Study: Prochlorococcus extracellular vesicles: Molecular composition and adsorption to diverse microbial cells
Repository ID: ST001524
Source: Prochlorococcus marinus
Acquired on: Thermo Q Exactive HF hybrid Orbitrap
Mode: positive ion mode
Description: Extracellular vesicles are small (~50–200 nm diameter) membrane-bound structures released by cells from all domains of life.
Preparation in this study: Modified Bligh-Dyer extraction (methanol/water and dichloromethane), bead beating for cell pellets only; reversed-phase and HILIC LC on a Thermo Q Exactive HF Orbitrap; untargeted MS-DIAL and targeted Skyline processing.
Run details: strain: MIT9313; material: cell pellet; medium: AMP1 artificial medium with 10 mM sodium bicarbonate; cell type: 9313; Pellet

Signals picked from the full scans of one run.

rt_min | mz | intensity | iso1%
10.59 | 189.062 | 1.1e5 | -
10.59 | 178.072 | 9.3e4 | -
10.60 | 102.034 | 7.5e4 | -
10.60 | 96.081 | 6.7e4 | -
10.62 | 142.061 | 2.5e5 | -
10.62 | 96.045 | 2.2e5 | -
10.63 | 119.082 | 7.3e5 | -
10.63 | 128.118 | 4.3e5 | -
10.63 | 385.129 | 2.9e5 | 17
10.63 | 139.098 | 2.2e5 | -
10.63 | 838.296 | 1.8e5 | 39
10.63 | 223.094 | 1.1e5 | -
10.63 | 164.093 | 1.0e5 | -
10.65 | 393.155 | 2.5e5 | -
10.65 | 183.064 | 2.2e5 | -
10.65 | 250.051 | 1.9e5 | -
10.65 | 97.040 | 1.8e5 | -
10.65 | 192.087 | 1.6e5 | -
10.65 | 363.127 | 1.5e5 | -
10.65 | 95.025 | 9.3e4 | -
10.65 | 127.098 | 8.9e4 | -
10.65 | 259.008 | 8.6e4 | -
10.65 | 141.029 | 8.1e4 | -
10.65 | 139.062 | 7.5e4 | -
10.66 | 263.074 | 3.5e5 | 16
10.66 | 113.035 | 1.7e5 | -
10.66 | 198.124 | 1.1e5 | -
10.66 | 140.038 | 8.3e4 | -
10.68 | 102.055 | 7.5e5 | -
10.68 | 180.062 | 4.7e5 | 12
10.68 | 204.049 | 2.9e5 | -
10.68 | 193.063 | 1.8e5 | -
10.68 | 798.263 | 9.0e4 | -
10.68 | 86.035 | 8.2e4 | -
10.68 | 304.061 | 7.6e4 | -
10.68 | 776.293 | 7.4e4 | -
10.69 | 140.045 | 3.8e5 | -
10.69 | 221.088 | 3.3e5 | -
10.69 | 130.047 | 3.1e5 | -
10.69 | 224.088 | 3.0e5 | -
10.69 | 106.087 | 2.6e5 | -
10.69 | 127.062 | 1.9e5 | -
10.69 | 130.159 | 1.4e5 | -
10.69 | 245.076 | 1.1e5 | -
10.69 | 234.070 | 1.1e5 | -
10.69 | 264.068 | 9.8e4 | -
10.69 | 184.108 | 9.2e4 | -
10.69 | 235.081 | 7.8e4 | -
10.69 | 161.092 | 7.7e4 | -
10.71 | 681.229 | 2.2e5 | 36
10.71 | 223.054 | 1.1e5 | -
10.71 | 113.082 | 8.6e4 | -
10.72 | 157.170 | 8.0e4 | -
10.74 | 431.168 | 8.9e4 | -
10.74 | 354.051 | 7.9e4 | -
10.76 | 497.198 | 1.0e5 | -
10.76 | 302.065 | 9.4e4 | -
10.77 | 202.109 | 1.3e5 | -
10.77 | 115.051 | 7.9e4 | -
10.77 | 144.113 | 7.0e4 | -
10.77 | 162.103 | 6.9e4 | -
10.79 | 146.081 | 8.7e4 | -
10.79 | 180.052 | 8.0e4 | -
10.80 | 150.051 | 9.8e4 | -
10.82 | 174.088 | 8.2e4 | -
10.83 | 245.201 | 7.2e4 | -
10.83 | 333.082 | 7.0e4 | -
10.83 | 350.017 | 6.9e4 | -
10.85 | 394.007 | 9.1e4 | -
10.85 | 142.054 | 8.1e4 | -
10.85 | 528.354 | 6.6e4 | -
10.86 | 163.033 | 3.6e5 | -
10.88 | 241.019 | 3.1e5 | -
10.88 | 231.983 | 1.4e5 | -
10.88 | 223.987 | 9.3e4 | -
10.88 | 181.048 | 8.9e4 | -
10.88 | 271.008 | 8.3e4 | -
10.88 | 498.951 | 6.9e4 | -
10.90 | 197.008 | 6.5e5 | -
10.90 | 239.985 | 2.1e5 | -
10.90 | 437.997 | 1.4e5 | -
10.90 | 236.953 | 1.2e5 | -
10.90 | 253.965 | 8.6e4 | -
10.90 | 352.980 | 8.4e4 | -
10.91 | 183.029 | 7.2e5 | -
10.91 | 225.021 | 5.8e5 | 27
10.91 | 237.987 | 5.1e5 | -
10.91 | 200.042 | 3.6e5 | -
10.91 | 238.988 | 2.0e5 | -
10.91 | 219.989 | 2.0e5 | 26
10.91 | 166.082 | 1.3e5 | -
10.91 | 353.936 | 1.2e5 | -
10.91 | 240.986 | 6.9e4 | -
10.91 | 396.970 | 6.9e4 | -
10.93 | 312.041 | 5.5e5 | -
10.93 | 313.000 | 4.5e5 | 31
10.93 | 201.039 | 4.1e5 | -
10.93 | 122.007 | 3.3e5 | 15
10.93 | 449.147 | 1.6e5 | -
10.93 | 140.004 | 1.1e5 | -
